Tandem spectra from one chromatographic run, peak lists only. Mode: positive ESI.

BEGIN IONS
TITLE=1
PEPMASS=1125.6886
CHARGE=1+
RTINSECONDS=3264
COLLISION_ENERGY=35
995.809 5
996.651 7
1038.709 2
1039.685 3
1066.066 9
1066.826 57
1067.681 100
1097.652 3
1106.662 11
1107.680 33
END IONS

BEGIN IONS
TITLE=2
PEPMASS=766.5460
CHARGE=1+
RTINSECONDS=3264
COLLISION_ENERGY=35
309.111 4
335.139 18
351.406 4
385.289 4
513.323 4
523.229 5
553.441 16
569.372 23
583.740 5
587.394 100
610.435 7
611.527 5
626.474 9
637.035 8
649.505 7
654.655 14
656.480 16
681.559 5
682.621 5
720.330 5
731.430 25
748.490 8
END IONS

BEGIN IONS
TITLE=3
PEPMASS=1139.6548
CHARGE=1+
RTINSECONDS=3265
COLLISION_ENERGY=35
1010.542 4
1053.584 2
1080.883 9
1081.606 100
1082.538 2
1111.703 3
1120.986 4
1121.605 40
END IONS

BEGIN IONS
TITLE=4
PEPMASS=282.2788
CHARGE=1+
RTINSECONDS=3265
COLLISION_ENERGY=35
109.080 4
121.115 3
125.091 2
135.082 7
137.181 4
139.105 2
142.147 3
149.128 10
151.129 3
156.182 3
177.146 6
184.197 4
191.218 3
226.283 4
247.224 84
265.194 100
END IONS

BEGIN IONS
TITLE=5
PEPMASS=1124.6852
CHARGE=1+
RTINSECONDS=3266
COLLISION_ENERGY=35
864.491 2
994.591 5
995.594 8
1037.770 3
1038.679 4
1065.573 56
1066.603 100
1067.666 3
1095.596 2
1096.693 4
1105.801 17
1106.702 23
END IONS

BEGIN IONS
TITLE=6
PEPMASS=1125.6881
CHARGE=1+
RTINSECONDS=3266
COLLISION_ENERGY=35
995.577 5
996.653 7
1039.627 3
1065.786 6
1066.723 62
1067.622 100
1096.710 2
1097.765 5
1106.603 10
1107.653 31
END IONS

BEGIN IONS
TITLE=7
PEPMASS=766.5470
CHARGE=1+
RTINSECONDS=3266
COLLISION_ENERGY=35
227.174 4
309.199 3
419.486 3
495.270 3
513.485 6
516.254 3
539.928 3
541.219 6
569.552 17
579.623 5
586.006 4
587.522 100
626.547 7
637.909 3
649.469 4
654.119 6
673.376 5
680.542 4
731.146 13
739.583 3
748.559 6
749.441 6
END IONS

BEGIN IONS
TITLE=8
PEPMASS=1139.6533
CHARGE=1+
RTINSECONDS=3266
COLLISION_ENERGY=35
1010.474 4
1053.494 2
1081.576 100
1111.589 3
1121.597 40
END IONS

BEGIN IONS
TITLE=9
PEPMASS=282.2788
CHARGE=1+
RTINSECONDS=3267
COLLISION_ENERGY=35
81.068 3
107.137 2
111.080 2
123.094 3
125.019 3
128.149 4
135.164 9
137.155 4
139.085 3
142.106 4
149.123 8
156.187 4
163.204 7
165.154 4
177.167 6
184.122 4
198.226 5
212.090 5
226.201 5
247.270 80
265.230 100
END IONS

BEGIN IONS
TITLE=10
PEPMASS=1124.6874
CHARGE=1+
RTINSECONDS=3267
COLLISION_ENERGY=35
863.604 2
898.508 2
994.524 7
995.580 6
1037.699 3
1038.671 4
1065.664 78
1066.629 100
1095.601 3
1096.666 4
1105.637 18
1106.718 26
END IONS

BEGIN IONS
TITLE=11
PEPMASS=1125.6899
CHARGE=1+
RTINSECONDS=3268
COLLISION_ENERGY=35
995.791 5
996.677 6
1039.647 3
1066.573 69
1067.597 100
1096.614 2
1097.629 4
1106.631 13
1107.639 28
END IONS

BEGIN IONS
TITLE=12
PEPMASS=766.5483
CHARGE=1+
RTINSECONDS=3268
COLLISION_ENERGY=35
260.902 2
315.103 3
335.312 11
361.372 4
366.216 3
503.481 5
513.364 2
515.185 3
541.455 6
559.415 2
569.484 30
587.523 100
653.432 7
654.505 3
655.944 6
681.705 3
695.682 5
730.952 5
731.567 5
738.607 5
739.520 5
747.475 9
END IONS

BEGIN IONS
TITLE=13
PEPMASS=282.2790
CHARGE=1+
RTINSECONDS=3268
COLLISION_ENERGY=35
97.125 3
109.141 4
111.100 3
123.151 3
125.055 2
128.153 5
135.137 6
139.042 3
149.148 7
151.138 3
153.118 3
165.056 2
181.093 2
191.243 4
195.215 3
212.250 4
247.220 86
265.189 100
END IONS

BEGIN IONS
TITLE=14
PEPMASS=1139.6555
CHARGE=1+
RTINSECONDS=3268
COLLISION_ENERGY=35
1010.541 4
1053.656 2
1081.549 100
1082.651 3
1111.509 3
1121.562 40
END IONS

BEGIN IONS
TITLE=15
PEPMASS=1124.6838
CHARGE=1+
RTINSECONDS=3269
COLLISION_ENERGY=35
863.533 4
864.439 2
994.497 8
995.561 7
1037.741 4
1038.679 3
1065.675 100
1066.640 98
1095.618 4
1096.632 3
1105.670 22
1106.662 24
END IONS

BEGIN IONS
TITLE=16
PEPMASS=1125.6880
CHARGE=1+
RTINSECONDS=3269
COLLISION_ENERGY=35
995.635 6
996.620 6
1038.443 3
1039.554 4
1065.807 8
1066.621 73
1067.628 100
1096.617 3
1097.670 3
1106.640 17
1107.631 26
END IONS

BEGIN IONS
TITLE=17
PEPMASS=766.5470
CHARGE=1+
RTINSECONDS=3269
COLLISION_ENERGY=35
300.077 4
437.070 3
477.799 3
489.372 7
506.363 3
540.619 8
541.383 6
542.175 3
557.587 4
558.984 3
569.466 19
580.386 4
586.357 6
587.387 100
649.104 4
653.222 3
656.377 19
669.460 3
731.068 4
748.099 4
748.938 3
750.292 3
END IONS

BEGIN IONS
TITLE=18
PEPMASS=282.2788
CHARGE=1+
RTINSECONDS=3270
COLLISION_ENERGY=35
95.105 5
109.064 3
114.045 3
125.132 3
137.117 4
142.186 4
149.133 7
151.125 4
156.112 4
165.186 4
177.113 7
198.216 5
212.121 6
226.261 6
247.230 87
265.258 100
END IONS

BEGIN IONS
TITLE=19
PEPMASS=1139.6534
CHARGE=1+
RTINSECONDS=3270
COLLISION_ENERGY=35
1010.505 4
1053.563 3
1081.598 100
1111.630 3
1121.649 41
END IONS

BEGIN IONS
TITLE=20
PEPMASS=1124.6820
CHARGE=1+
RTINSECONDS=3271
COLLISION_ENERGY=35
994.563 4
995.632 7
1037.683 2
1038.589 3
1065.651 45
1066.627 100
1095.683 2
1096.671 3
1105.819 14
1106.695 23
END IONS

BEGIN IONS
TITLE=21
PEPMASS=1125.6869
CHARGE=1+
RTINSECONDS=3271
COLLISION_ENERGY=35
864.521 2
899.438 2
995.661 7
996.706 6
1038.582 3
1039.604 4
1066.578 96
1067.619 100
1096.624 3
1097.607 4
1106.608 21
1107.630 26
END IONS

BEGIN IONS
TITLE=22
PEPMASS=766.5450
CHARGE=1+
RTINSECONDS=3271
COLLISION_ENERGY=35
335.288 13
377.336 3
431.667 3
474.993 4
497.412 3
541.275 9
549.017 3
569.356 27
587.515 100
597.580 3
637.404 4
654.015 9
654.719 6
655.449 3
656.198 7
672.567 5
707.415 3
720.868 5
731.381 8
734.151 3
748.392 7
749.576 5
END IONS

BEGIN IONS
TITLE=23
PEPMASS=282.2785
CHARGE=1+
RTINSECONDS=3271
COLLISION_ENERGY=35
97.127 3
123.154 4
125.084 3
128.156 4
135.133 7
137.098 2
153.128 2
156.105 4
165.120 3
170.160 4
181.120 3
191.178 6
198.156 5
212.269 4
226.259 5
247.217 79
265.200 100
END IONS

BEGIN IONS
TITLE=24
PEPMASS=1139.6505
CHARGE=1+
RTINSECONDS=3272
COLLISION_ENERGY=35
1010.541 5
1053.565 3
1080.952 10
1081.603 100
1082.472 2
1111.731 3
1121.011 2
1121.659 38
END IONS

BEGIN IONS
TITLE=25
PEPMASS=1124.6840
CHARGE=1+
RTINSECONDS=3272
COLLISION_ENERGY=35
994.578 4
995.647 7
1038.592 5
1065.690 54
1066.659 100
1067.553 3
1095.829 3
1096.751 3
1105.760 11
1106.639 25
END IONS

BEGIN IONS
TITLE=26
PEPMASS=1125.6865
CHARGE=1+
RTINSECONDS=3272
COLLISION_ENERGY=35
995.594 3
996.608 6
1039.724 4
1066.582 41
1067.644 100
1097.638 4
1106.682 9
1107.660 26
END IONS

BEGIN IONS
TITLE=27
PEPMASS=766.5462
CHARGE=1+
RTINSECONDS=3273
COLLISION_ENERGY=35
335.326 8
438.387 3
473.970 3
481.476 3
507.225 3
540.679 5
569.459 31
587.486 100
613.004 6
626.313 3
637.521 5
638.327 6
654.677 11
656.168 17
683.557 4
712.645 5
721.012 3
731.045 8
735.009 4
739.353 7
748.396 6
750.060 4
END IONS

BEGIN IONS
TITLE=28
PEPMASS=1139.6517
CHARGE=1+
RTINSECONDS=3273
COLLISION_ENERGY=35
1010.633 4
1053.749 2
1081.553 100
1082.520 2
1111.673 3
1121.633 39
END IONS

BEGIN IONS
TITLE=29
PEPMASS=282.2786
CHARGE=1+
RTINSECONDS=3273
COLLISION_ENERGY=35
97.107 3
111.096 3
114.038 2
125.078 3
128.161 4
135.090 8
139.154 3
153.069 2
177.192 5
181.212 3
184.200 4
191.185 4
198.208 4
247.255 85
265.201 100
END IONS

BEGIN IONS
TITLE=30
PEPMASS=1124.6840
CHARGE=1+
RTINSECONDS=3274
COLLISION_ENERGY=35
863.479 3
864.598 2
994.626 7
995.640 7
1037.620 3
1038.661 5
1065.596 84
1066.603 100
1067.496 3
1095.541 3
1096.677 4
1105.633 19
1106.622 26
END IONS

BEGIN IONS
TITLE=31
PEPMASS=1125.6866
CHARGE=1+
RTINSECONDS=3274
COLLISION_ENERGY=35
995.844 4
996.650 6
1039.670 4
1065.921 8
1066.664 46
1067.634 100
1097.700 4
1106.635 11
1107.663 26
END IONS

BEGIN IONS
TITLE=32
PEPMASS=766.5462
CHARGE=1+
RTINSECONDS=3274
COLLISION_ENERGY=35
335.290 5
351.329 7
424.451 3
477.578 4
541.415 8
569.462 16
587.486 100
609.637 5
631.517 4
637.532 6
646.809 3
649.328 8
653.313 13
654.599 6
656.406 10
681.076 3
705.753 4
731.109 23
734.845 3
738.605 9
748.212 8
749.313 7
END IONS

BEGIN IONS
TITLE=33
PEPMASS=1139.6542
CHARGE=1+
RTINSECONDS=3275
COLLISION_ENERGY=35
1010.523 4
1053.615 3
1080.966 10
1081.607 100
1111.603 3
1121.599 41
END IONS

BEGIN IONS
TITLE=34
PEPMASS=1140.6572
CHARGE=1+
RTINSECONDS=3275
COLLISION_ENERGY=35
1010.511 3
1011.644 4
1053.634 3
1054.654 3
1081.633 100
1082.624 93
1111.661 3
1112.644 3
1121.606 36
1122.611 39
END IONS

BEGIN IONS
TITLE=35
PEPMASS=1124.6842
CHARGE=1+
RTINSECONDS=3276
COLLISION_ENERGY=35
863.451 3
864.519 3
994.695 6
995.596 8
1037.672 3
1038.678 3
1065.618 75
1066.619 100
1095.594 3
1096.711 3
1105.625 19
1106.632 28
END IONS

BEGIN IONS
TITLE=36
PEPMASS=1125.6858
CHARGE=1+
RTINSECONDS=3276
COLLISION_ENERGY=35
864.528 2
995.576 8
996.720 5
1038.639 4
1039.615 3
1065.931 10
1066.686 100
1067.622 73
1096.666 4
1097.654 3
1106.701 24
1107.654 21
END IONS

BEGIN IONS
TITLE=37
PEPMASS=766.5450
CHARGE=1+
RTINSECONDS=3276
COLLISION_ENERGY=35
227.259 7
333.350 7
335.195 8
473.213 5
540.386 10
567.087 5
569.563 21
585.253 6
586.807 17
587.456 100
625.378 7
637.433 11
649.486 5
654.537 10
655.419 7
656.487 25
668.528 6
701.508 10
722.585 5
731.256 20
748.572 10
749.449 6
END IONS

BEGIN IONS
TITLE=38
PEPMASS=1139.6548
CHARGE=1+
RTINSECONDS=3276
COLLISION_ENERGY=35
1010.661 4
1053.604 3
1081.515 100
1111.495 3
1121.592 37
END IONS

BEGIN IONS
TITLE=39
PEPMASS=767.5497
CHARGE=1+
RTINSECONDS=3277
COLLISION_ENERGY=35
444.767 17
478.315 12
490.112 11
493.421 14
509.619 11
559.390 18
588.383 100
609.352 24
626.773 18
637.047 13
638.645 17
650.432 10
655.463 81
657.068 13
669.470 21
672.763 13
698.945 18
712.823 11
724.206 9
732.213 19
740.552 10
749.481 24
END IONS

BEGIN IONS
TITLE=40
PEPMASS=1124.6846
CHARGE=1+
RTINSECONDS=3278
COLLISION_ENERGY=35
863.565 2
864.643 2
994.602 7
995.614 7
1037.738 4
1038.664 4
1065.690 100
1066.610 99
1095.591 3
1096.620 3
1105.654 23
1106.637 27
END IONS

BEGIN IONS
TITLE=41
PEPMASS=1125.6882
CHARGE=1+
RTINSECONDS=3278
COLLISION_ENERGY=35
864.530 3
995.594 7
996.692 6
1038.645 3
1039.695 3
1066.058 20
1066.776 100
1067.657 79
1096.615 4
1097.684 3
1106.627 23
1107.655 24
END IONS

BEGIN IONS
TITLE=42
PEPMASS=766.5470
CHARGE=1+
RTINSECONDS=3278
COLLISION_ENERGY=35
241.241 7
461.544 6
513.769 5
541.486 8
553.381 8
569.566 32
578.371 6
587.379 100
587.985 12
626.594 16
627.434 5
637.060 14
637.938 7
654.620 14
656.449 24
657.605 9
681.345 12
713.335 8
731.127 21
747.829 7
748.874 7
749.529 11
END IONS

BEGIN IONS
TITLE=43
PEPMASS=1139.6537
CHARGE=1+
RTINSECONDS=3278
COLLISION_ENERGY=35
1010.493 5
1053.516 3
1081.585 100
1082.606 2
1111.656 3
1121.645 38
END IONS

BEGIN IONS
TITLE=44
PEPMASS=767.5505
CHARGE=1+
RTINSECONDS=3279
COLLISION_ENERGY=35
473.217 6
540.581 16
542.081 6
558.382 6
559.331 9
570.498 23
587.429 19
588.392 100
595.782 10
626.648 7
637.396 6
655.374 87
657.439 14
669.203 9
707.673 11
721.391 15
724.780 7
732.555 12
739.305 13
740.713 7
749.649 15
750.483 9
END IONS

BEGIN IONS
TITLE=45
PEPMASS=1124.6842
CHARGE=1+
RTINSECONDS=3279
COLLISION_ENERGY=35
898.553 2
994.589 7
995.594 8
1037.614 3
1038.630 4
1065.698 90
1066.619 100
1095.668 4
1096.661 4
1105.693 19
1106.647 26
END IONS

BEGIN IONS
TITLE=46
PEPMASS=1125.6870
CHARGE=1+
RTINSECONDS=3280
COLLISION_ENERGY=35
864.486 3
995.609 7
996.579 8
1038.777 3
1039.697 5
1063.705 2
1065.945 10
1066.777 97
1067.692 100
1096.611 3
1097.607 5
1106.610 19
1107.627 33
END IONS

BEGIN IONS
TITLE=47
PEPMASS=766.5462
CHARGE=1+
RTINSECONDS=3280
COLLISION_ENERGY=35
489.424 4
495.495 5
531.665 4
540.519 8
541.477 5
553.395 4
557.154 7
569.481 16
587.504 100
635.563 6
638.533 4
649.683 6
652.258 4
653.604 4
654.570 8
655.232 6
707.400 4
722.556 5
731.291 21
739.509 4
747.470 6
748.601 14
END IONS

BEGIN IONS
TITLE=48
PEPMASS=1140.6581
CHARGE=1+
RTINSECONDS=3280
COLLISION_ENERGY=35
1010.546 3
1011.618 5
1053.561 2
1054.531 3
1081.571 70
1082.570 100
1111.669 2
1112.646 2
1121.579 25
1122.568 43
END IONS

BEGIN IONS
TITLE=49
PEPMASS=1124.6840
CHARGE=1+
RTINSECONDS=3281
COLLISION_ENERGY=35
863.550 3
994.580 8
995.690 6
1037.709 3
1038.648 3
1065.669 100
1066.646 85
1095.617 3
1096.625 3
1105.681 24
1106.649 21
END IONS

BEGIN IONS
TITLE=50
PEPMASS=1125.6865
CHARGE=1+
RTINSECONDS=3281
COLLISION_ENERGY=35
995.616 7
996.614 5
1038.578 4
1039.723 3
1065.886 11
1066.682 100
1067.654 86
1096.628 4
1097.750 3
1106.625 24
1107.666 23
END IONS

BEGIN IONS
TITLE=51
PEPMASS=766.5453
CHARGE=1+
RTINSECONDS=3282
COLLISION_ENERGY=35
307.254 5
309.194 6
383.388 6
435.395 6
455.345 5
513.549 7
516.467 4
541.263 13
562.374 5
569.628 8
575.654 5
587.439 100
635.598 8
637.336 12
654.588 11
655.565 13
723.529 7
730.724 5
731.452 4
738.432 11
747.765 7
748.564 4
END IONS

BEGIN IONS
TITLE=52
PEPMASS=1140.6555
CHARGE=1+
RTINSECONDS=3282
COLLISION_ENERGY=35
1010.547 4
1011.562 3
1053.601 3
1081.585 100
1082.605 82
1111.563 3
1112.537 2
1121.604 38
1122.610 36
END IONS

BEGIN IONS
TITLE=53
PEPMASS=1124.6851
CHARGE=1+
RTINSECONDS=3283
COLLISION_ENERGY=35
863.535 2
864.472 2
899.614 2
994.594 7
995.636 7
1037.689 3
1038.614 4
1065.684 100
1066.630 95
1095.608 3
1096.628 4
1105.651 23
1106.653 26
END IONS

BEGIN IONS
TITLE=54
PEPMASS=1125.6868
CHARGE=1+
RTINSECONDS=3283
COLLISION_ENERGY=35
864.576 2
995.591 8
996.644 6
1038.644 4
1039.633 4
1066.584 100
1067.636 96
1096.731 3
1097.759 3
1106.640 24
1107.681 26
END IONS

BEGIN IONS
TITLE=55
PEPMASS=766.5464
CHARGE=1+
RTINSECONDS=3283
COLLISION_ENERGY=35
227.262 5
337.286 5
477.351 11
482.412 5
491.665 4
513.354 5
541.284 5
569.432 18
587.427 100
626.761 10
637.466 11
649.108 13
654.499 7
655.464 11
656.602 11
668.562 8
692.333 4
731.396 21
739.442 6
747.606 5
748.549 13
749.743 13
END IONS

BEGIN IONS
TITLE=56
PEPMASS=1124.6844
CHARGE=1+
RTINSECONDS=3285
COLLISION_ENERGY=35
994.578 6
995.572 7
1037.693 3
1038.734 3
1065.591 73
1066.609 100
1095.578 3
1096.615 5
1105.637 17
1106.623 25
END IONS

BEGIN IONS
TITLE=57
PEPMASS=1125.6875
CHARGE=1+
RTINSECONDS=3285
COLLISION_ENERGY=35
864.559 3
995.643 7
996.585 5
1038.704 3
1039.630 2
1066.625 100
1067.637 75
1096.646 3
1097.690 3
1106.631 22
1107.683 21
END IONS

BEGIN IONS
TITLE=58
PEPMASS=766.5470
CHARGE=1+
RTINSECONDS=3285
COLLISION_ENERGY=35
287.242 4
337.051 5
429.294 3
489.394 3
517.415 4
553.425 6
569.321 11
587.520 100
610.429 3
626.203 4
638.681 4
654.381 7
655.473 4
656.358 9
681.639 3
682.416 3
731.244 19
732.936 3
734.994 4
739.628 4
747.951 5
749.612 3
END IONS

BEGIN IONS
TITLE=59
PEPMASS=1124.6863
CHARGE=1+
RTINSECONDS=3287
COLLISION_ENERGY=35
994.639 4
995.616 7
1038.634 4
1065.627 59
1066.640 100
1096.635 4
1105.680 15
1106.665 25
END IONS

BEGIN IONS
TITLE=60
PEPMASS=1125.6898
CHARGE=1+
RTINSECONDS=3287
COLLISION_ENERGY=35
865.574 2
995.634 7
996.605 6
1038.707 3
1039.700 3
1066.601 76
1067.614 100
1096.690 3
1097.676 3
1106.719 18
1107.758 27
END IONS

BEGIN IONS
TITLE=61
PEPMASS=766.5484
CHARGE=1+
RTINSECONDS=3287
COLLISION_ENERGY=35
265.228 4
371.227 7
414.489 5
471.231 5
478.077 7
482.487 6
506.180 7
512.377 6
541.529 9
569.382 17
587.308 100
626.548 5
627.397 6
636.343 7
652.437 5
654.604 14
655.535 5
656.286 19
669.319 7
730.534 6
731.404 10
749.208 9
END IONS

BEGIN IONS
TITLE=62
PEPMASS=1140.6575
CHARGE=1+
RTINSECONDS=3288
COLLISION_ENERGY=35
1010.620 4
1011.574 5
1053.651 2
1054.674 3
1081.605 79
1082.587 100
1111.612 2
1112.587 3
1121.619 27
1122.588 41
END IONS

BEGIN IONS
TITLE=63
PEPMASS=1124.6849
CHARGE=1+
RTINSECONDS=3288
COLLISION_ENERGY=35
994.510 2
995.601 7
1038.683 3
1065.648 31
1066.636 100
1096.664 6
1105.747 8
1106.756 22
END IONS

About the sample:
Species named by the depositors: Brassica oleracea var. capitata
Acquired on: LTQ-FT (Thermo Fisher Scientific)
Sample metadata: organism: Brassica oleracea var. capitata; cultivar: YR Tenkuu; tissue: leaf
Data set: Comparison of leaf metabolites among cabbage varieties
